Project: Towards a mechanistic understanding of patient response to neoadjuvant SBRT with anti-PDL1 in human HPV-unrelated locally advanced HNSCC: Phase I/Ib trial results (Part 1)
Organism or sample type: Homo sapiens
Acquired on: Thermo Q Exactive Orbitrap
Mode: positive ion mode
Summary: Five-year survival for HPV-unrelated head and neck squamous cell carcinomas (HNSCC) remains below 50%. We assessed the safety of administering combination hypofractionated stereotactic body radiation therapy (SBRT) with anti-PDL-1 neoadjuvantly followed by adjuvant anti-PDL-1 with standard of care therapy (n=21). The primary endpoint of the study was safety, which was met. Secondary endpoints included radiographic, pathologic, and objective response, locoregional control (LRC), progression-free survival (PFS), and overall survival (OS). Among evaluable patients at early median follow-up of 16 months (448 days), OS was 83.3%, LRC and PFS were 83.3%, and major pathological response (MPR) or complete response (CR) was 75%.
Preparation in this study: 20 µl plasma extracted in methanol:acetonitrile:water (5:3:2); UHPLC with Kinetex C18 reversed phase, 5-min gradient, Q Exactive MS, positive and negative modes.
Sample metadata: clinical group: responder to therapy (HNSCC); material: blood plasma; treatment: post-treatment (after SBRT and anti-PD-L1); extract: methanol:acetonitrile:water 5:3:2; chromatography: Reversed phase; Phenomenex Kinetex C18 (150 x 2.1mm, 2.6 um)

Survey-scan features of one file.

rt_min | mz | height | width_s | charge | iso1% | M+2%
1.73 | 271.226 | 8.2e4 | 60 | - | - | -
1.73 | 169.122 | 8.2e4 | 57 | - | - | -
1.73 | 81.071 | 8.2e4 | 4 | - | - | -
1.73 | 119.049 | 8.1e4 | 1 | - | - | -
1.73 | 179.070 | 7.9e4 | 2 | - | - | -
1.73 | 95.061 | 4.3e4 | 4 | - | - | -
1.73 | 228.232 | 4.2e4 | 11 | - | - | -
1.73 | 107.086 | 4.1e4 | 2 | - | - | -
1.74 | 314.180 | 3.1e5 | 1 | - | - | -
1.74 | 283.175 | 2.9e5 | 2 | - | - | -
1.74 | 295.129 | 1.9e5 | 1 | - | - | -
1.74 | 178.134 | 1.5e5 | 1 | - | - | -
1.74 | 297.154 | 1.2e5 | 2 | - | - | -
1.74 | 237.073 | 8.2e4 | 2 | - | - | -
1.74 | 187.133 | 6.1e4 | 6 | - | - | -
1.74 | 134.060 | 3.9e4 | 3 | - | - | -
1.74 | 94.046 | 3.4e5 | 4 | - | - | -
1.74 | 346.009 | 3.2e5 | 2 | - | - | -
1.74 | 199.988 | 2.8e5 | 11 | - | - | -
1.74 | 229.071 | 2.3e5 | 2 | - | - | -
1.74 | 327.201 | 2.0e5 | 1 | - | - | -
1.74 | 143.039 | 1.9e5 | 2 | - | - | -
1.74 | 179.128 | 1.9e5 | 2 | - | - | -
1.74 | 123.041 | 1.8e5 | 2 | - | - | -
1.74 | 223.988 | 1.7e5 | 2 | - | - | -
1.74 | 175.079 | 1.6e5 | 1 | - | - | -
1.74 | 201.110 | 1.5e5 | 1 | - | - | -
1.74 | 246.097 | 1.5e5 | 2 | - | - | -
1.74 | 195.993 | 1.5e5 | 3 | - | - | -
1.74 | 274.180 | 1.4e5 | 1 | - | - | -
1.74 | 582.206 | 1.4e5 | 2 | - | - | -
1.74 | 215.016 | 1.3e5 | 2 | - | - | -
1.74 | 143.070 | 1.3e5 | 2 | - | - | -
1.74 | 488.879 | 1.3e5 | 3 | - | - | -
1.74 | 124.087 | 1.2e5 | 2 | - | - | -
1.74 | 137.987 | 1.1e5 | 10 | - | - | -
1.74 | 508.188 | 1.1e5 | 2 | - | - | -
1.74 | 208.039 | 1.1e5 | 2 | - | - | -
1.74 | 169.977 | 1.1e5 | 3 | - | - | -
1.74 | 119.090 | 1.0e5 | 2 | - | - | -
